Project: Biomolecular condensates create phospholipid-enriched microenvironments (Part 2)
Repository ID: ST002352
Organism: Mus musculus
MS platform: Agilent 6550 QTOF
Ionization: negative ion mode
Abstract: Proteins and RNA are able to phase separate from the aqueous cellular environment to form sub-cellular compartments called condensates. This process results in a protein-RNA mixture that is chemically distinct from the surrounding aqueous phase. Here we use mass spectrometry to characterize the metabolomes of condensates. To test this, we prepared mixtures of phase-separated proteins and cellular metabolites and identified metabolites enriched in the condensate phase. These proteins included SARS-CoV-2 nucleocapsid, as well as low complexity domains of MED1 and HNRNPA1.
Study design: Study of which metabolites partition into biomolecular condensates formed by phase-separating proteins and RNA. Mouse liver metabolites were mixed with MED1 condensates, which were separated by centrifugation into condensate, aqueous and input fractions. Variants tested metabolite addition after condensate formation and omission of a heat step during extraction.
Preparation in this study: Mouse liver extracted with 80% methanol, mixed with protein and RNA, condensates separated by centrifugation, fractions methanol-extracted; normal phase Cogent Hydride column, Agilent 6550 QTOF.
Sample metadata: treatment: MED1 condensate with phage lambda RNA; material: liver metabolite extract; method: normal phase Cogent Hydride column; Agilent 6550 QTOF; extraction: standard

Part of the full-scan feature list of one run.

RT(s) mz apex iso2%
88 337.234 3.3e4 -
88 278.153 3.3e4 -
88 535.247 2.7e4 -
88 295.228 2.4e4 -
88 527.317 1.6e4 -
88 370.998 1.5e4 -
88 324.999 1.5e4 -
89 253.051 4.1e4 -
89 341.270 4.1e4 -
89 327.252 3.9e4 -
89 574.467 3.6e4 -
89 551.242 3.2e4 -
89 586.462 2.4e4 -
89 547.185 2.1e4 -
89 299.223 2.0e4 -
89 489.279 1.8e4 -
89 602.490 1.6e4 -
89 375.002 1.4e4 -
89 475.013 1.3e4 -
89 439.007 1.2e4 -
89 363.006 1.2e4 -
90 313.239 4.1e4 -
90 505.274 3.6e4 -
90 604.473 3.6e4 -
90 230.992 3.3e4 -
90 269.140 3.0e4 -
90 285.207 2.6e4 -
90 218.965 2.3e4 -
90 254.991 2.1e4 -
90 491.289 1.8e4 -
90 521.262 1.7e4 -
90 117.929 1.5e4 -
90 397.003 1.4e4 -
90 493.013 1.4e4 -
90 319.000 1.3e4 -
90 779.027 1.3e4 -
90 415.004 1.2e4 -
91 485.324 3.9e4 -
91 130.944 3.4e4 -
91 623.411 3.4e4 -
91 560.447 2.7e4 -
91 349.213 2.5e4 -
91 351.225 2.2e4 -
91 135.971 1.4e4 -
91 539.016 1.2e4 -
91 703.024 1.2e4 -
92 457.280 3.8e4 -
92 418.273 3.6e4 -
92 210.985 3.4e4 -
92 507.288 3.2e4 -
92 402.999 2.0e4 -
92 94.925 1.8e4 -
92 525.021 1.7e4 -
92 557.505 1.6e4 -
92 289.006 1.5e4 -
92 401.009 1.5e4 -
92 433.008 1.4e4 -
92 451.011 1.3e4 -
92 384.014 1.2e4 -
92 815.030 1.2e4 -
92 402.008 1.1e4 -
93 429.249 4.2e4 -
93 453.249 2.8e4 -
93 320.997 1.7e4 -
93 348.001 1.3e4 -
93 721.025 1.2e4 -
94 402.278 4.6e4 -
94 437.138 3.9e4 -
94 451.297 3.1e4 -
94 287.000 2.1e4 -
94 431.088 1.9e4 -
94 236.000 1.7e4 -
94 434.268 1.7e4 -
94 303.001 1.6e4 -
94 429.008 1.5e4 -
94 416.088 1.5e4 -
94 507.015 1.3e4 -
94 543.487 1.3e4 -
94 493.296 1.3e4 -
94 445.006 1.3e4 -
94 775.027 1.2e4 -
95 465.289 3.1e4 -
95 426.991 2.2e4 -
95 435.083 1.8e4 -
95 329.234 1.6e4 -
95 207.002 1.4e4 -
95 264.999 1.4e4 -
95 399.181 1.4e4 -
95 309.104 1.3e4 -
95 138.985 1.3e4 -
96 110.899 4.5e4 -
96 607.384 4.3e4 -
96 408.307 2.9e4 -
96 289.169 2.8e4 -
96 375.983 2.5e4 -
96 436.280 2.1e4 -
96 424.996 1.7e4 -
96 261.018 1.6e4 -
96 655.614 1.5e4 -
96 323.012 1.3e4 -
96 439.010 1.2e4 -
96 394.001 1.2e4 -
97 593.369 3.1e4 -
97 92.928 2.8e4 -
97 381.182 2.2e4 -
97 211.932 2.1e4 -
97 613.568 1.8e4 -
97 639.409 1.7e4 -
97 627.581 1.6e4 -
97 641.599 1.6e4 -
97 222.950 1.5e4 -
97 669.631 1.5e4 -
97 235.954 1.5e4 -
97 523.284 1.4e4 -
97 683.643 1.4e4 -
98 172.959 2.2e4 -
98 215.067 1.9e4 -
98 212.930 1.4e4 -
98 485.302 1.4e4 -
99 579.389 4.3e4 -
99 577.374 3.8e4 -
99 245.103 2.5e4 -
99 153.003 1.7e4 -
100 338.965 4.6e4 -
100 312.909 4.5e4 -
100 332.917 2.9e4 -
100 198.955 2.9e4 -
100 258.922 2.9e4 -
100 290.010 2.8e4 -
100 314.906 2.3e4 -
100 252.942 2.2e4 -
100 195.977 1.9e4 -
100 70.946 1.8e4 -
100 72.943 1.2e4 -
101 142.973 4.0e4 -
101 577.243 3.6e4 -
101 140.977 3.5e4 -
101 865.502 2.4e4 -
101 87.972 2.3e4 -
101 193.980 1.5e4 -
101 268.901 1.1e4 -
102 218.942 3.2e4 -
102 955.979 1.8e4 -
102 89.970 1.5e4 -
102 144.971 1.4e4 -
102 286.912 1.1e4 -
103 220.939 1.9e4 -
104 759.518 4.8e4 -
104 883.532 4.7e4 -
104 94.981 2.8e4 -
104 314.017 2.5e4 -
104 89.024 1.7e4 -
105 255.088 4.6e4 -
105 218.078 3.9e4 -
105 92.996 3.6e4 -
105 335.002 3.4e4 -
105 320.987 3.3e4 -
105 235.002 3.1e4 -
105 495.150 2.4e4 -
105 91.040 1.7e4 -
105 161.010 1.4e4 -
106 145.013 4.4e4 -
106 777.359 2.5e4 -
106 367.005 2.5e4 -
106 385.002 2.3e4 -
106 83.014 1.8e4 -
106 388.066 1.7e4 -
106 280.992 1.4e4 -
106 429.011 1.2e4 -
107 243.005 4.8e4 -
107 210.984 4.1e4 -
107 281.249 3.6e4 -
107 230.991 3.5e4 -
107 1037.594 2.4e4 -
107 157.863 2.2e4 -
107 1011.578 1.9e4 -
107 533.015 1.3e4 -
107 671.025 1.3e4 -
107 807.029 1.3e4 -
107 717.024 1.2e4 -
107 787.028 1.2e4 -
107 835.029 1.0e4 -
108 214.997 2.9e4 -
108 827.213 2.2e4 -
108 317.015 2.2e4 -
108 790.379 1.7e4 -
108 844.330 1.4e4 -
108 651.022 1.3e4 -
108 803.029 1.2e4 -
108 775.028 1.2e4 -
108 809.028 1.2e4 -
108 761.025 1.1e4 -
109 254.015 4.1e4 -
109 242.988 3.0e4 -
109 352.997 2.5e4 -
109 154.869 1.7e4 -
109 689.017 1.5e4 -
109 621.023 1.5e4 -
109 657.023 1.3e4 -
109 753.027 1.3e4 -
109 226.006 1.2e4 -
109 791.031 1.2e4 -
109 805.025 1.1e4 -
109 831.027 1.0e4 -
109 799.026 1.0e4 -
110 140.984 2.2e4 -
110 639.021 1.4e4 -
110 41.002 1.3e4 -
110 593.018 1.3e4 -
110 735.023 1.1e4 -
111 605.018 1.6e4 -
111 183.006 1.6e4 -
111 603.259 1.2e4 -
111 333.038 1.2e4 -
111 741.025 1.2e4 -
112 637.090 1.5e4 -
112 365.004 1.2e4 -
112 658.043 1.2e4 -
112 653.022 1.2e4 -
112 638.023 9.9e3 -
113 674.038 2.8e4 -
113 636.084 1.7e4 -
113 307.095 1.5e4 -
113 198.993 1.4e4 -
113 701.023 1.4e4 -
113 475.015 1.3e4 -
113 182.989 1.3e4 -
113 389.052 1.3e4 -
114 351.049 4.4e4 -
114 418.076 4.0e4 -
114 252.015 3.9e4 -
114 267.011 3.1e4 -
114 85.029 2.5e4 -
114 417.008 2.4e4 -
114 660.039 2.2e4 -
114 121.030 2.1e4 -
114 355.050 2.1e4 -
114 326.025 1.8e4 -
114 307.004 1.7e4 -
114 216.992 1.6e4 -
114 645.021 1.6e4 -
114 287.052 1.4e4 -
114 590.147 1.4e4 -
114 196.987 1.4e4 -
114 434.013 1.4e4 -
114 325.003 1.3e4 -
114 211.027 1.3e4 -
114 465.010 1.3e4 -
114 606.157 1.2e4 -
114 747.027 1.2e4 -
114 709.026 1.2e4 -
115 449.099 2.6e4 -
115 192.912 1.8e4 -
115 101.024 1.6e4 -
115 411.010 1.5e4 -
115 535.010 1.5e4 -
115 561.016 1.4e4 -
115 247.001 1.4e4 -
115 296.011 1.3e4 -
115 611.018 1.3e4 -
115 507.015 1.3e4 -
115 739.027 1.2e4 -
116 265.148 2.8e4 -
116 304.029 2.3e4 -
116 435.083 2.2e4 -
116 579.020 1.4e4 -
116 539.015 1.3e4 -
116 685.021 1.3e4 -
116 472.026 1.2e4 -
116 659.023 1.2e4 -
116 670.030 1.1e4 -
116 366.013 1.1e4 -
117 474.024 1.4e4 -
117 218.965 1.3e4 -
117 553.013 1.3e4 -
117 715.027 1.3e4 -
117 261.017 1.2e4 -
117 745.026 1.2e4 -
117 608.134 1.2e4 -
117 484.013 1.2e4 -
117 723.023 1.2e4 -
117 563.504 1.2e4 -
118 254.999 1.8e4 -
118 508.040 1.6e4 -
118 625.019 1.5e4 -
118 348.001 1.4e4 -
118 266.027 1.3e4 -
118 609.018 1.3e4 -
118 731.024 1.3e4 -
118 498.020 1.2e4 -
118 331.035 1.2e4 -
118 521.014 1.2e4 -
118 309.102 1.2e4 -
118 827.032 1.2e4 -
118 809.031 1.1e4 -
119 272.883 1.7e4 -
119 225.002 1.5e4 -
119 509.008 1.5e4 -
119 355.005 1.5e4 -
119 677.025 1.3e4 -
119 667.022 1.3e4 -
119 443.011 1.3e4 -
119 729.024 1.2e4 -
120 196.905 2.0e4 -
120 1177.638 1.9e4 -
120 491.010 1.9e4 -
120 419.008 1.5e4 -
120 633.020 1.3e4 -
120 331.010 1.3e4 -
120 211.932 1.3e4 -
120 416.016 1.3e4 -
121 209.935 3.6e4 -
121 847.362 2.3e4 -
121 631.087 1.5e4 -
121 200.990 1.5e4 -
121 330.996 1.4e4 -
121 559.012 1.3e4 -
121 320.005 1.2e4 -
121 821.030 1.2e4 -
121 656.032 1.2e4 -
122 645.086 2.2e4 -
122 329.154 1.8e4 -
122 351.008 1.7e4 -
122 556.275 1.4e4 -
122 655.017 1.3e4 -
122 220.003 1.3e4 -
122 781.027 1.2e4 -
122 819.028 1.1e4 -
123 135.971 1.7e4 -
123 337.005 1.5e4 -
123 415.007 1.3e4 -
123 627.020 1.2e4 -
123 759.028 1.2e4 -
123 765.027 1.2e4 -
124 188.000 1.9e4 -
124 365.008 1.4e4 -
124 635.022 1.3e4 -
124 350.011 1.2e4 -
124 741.028 1.2e4 -
124 851.028 1.0e4 -
125 541.007 1.5e4 -
125 663.023 1.4e4 -
125 547.014 1.4e4 -
125 407.012 1.4e4 -
125 565.016 1.4e4 -
125 629.019 1.4e4 -
125 707.024 1.3e4 -
125 603.018 1.2e4 -
125 236.003 1.2e4 -
125 466.016 1.2e4 -
125 777.028 1.1e4 -
125 548.021 1.1e4 -
125 424.012 1.1e4 -
126 280.991 1.7e4 -
126 493.013 1.5e4 -
126 297.001 1.5e4 -
126 621.026 1.5e4 -
126 453.004 1.5e4 -
126 519.013 1.4e4 -
126 262.996 1.4e4 -
126 447.017 1.4e4 -
126 394.011 1.4e4 -
126 543.016 1.4e4 -
126 421.005 1.4e4 -
126 236.999 1.3e4 -
126 531.276 1.3e4 -
126 676.031 1.3e4 -
126 418.015 1.1e4 -
126 797.030 1.1e4 -
127 607.132 4.4e4 -
127 509.288 2.0e4 -
127 394.999 1.5e4 -
127 617.018 1.5e4 -
127 296.999 1.4e4 -
127 439.008 1.4e4 -
127 606.158 1.3e4 -
127 284.013 1.2e4 -
127 729.027 1.2e4 -
128 182.023 3.3e4 -
128 320.996 1.9e4 -
128 687.020 1.4e4 -
128 489.012 1.4e4 -
128 497.018 1.4e4 -
128 218.008 1.3e4 -
128 783.027 1.2e4 -
128 428.015 1.1e4 -
129 212.980 2.3e4 -
129 126.905 1.8e4 -
129 515.015 1.5e4 -
129 571.017 1.2e4 -
130 357.006 1.6e4 -
130 215.013 1.4e4 -
130 457.011 1.3e4 -
131 507.272 2.0e4 -
131 370.999 1.7e4 -
131 313.003 1.6e4 -
132 351.221 3.0e4 -
132 207.000 1.4e4 -
132 338.010 1.3e4 -
132 516.018 1.2e4 -
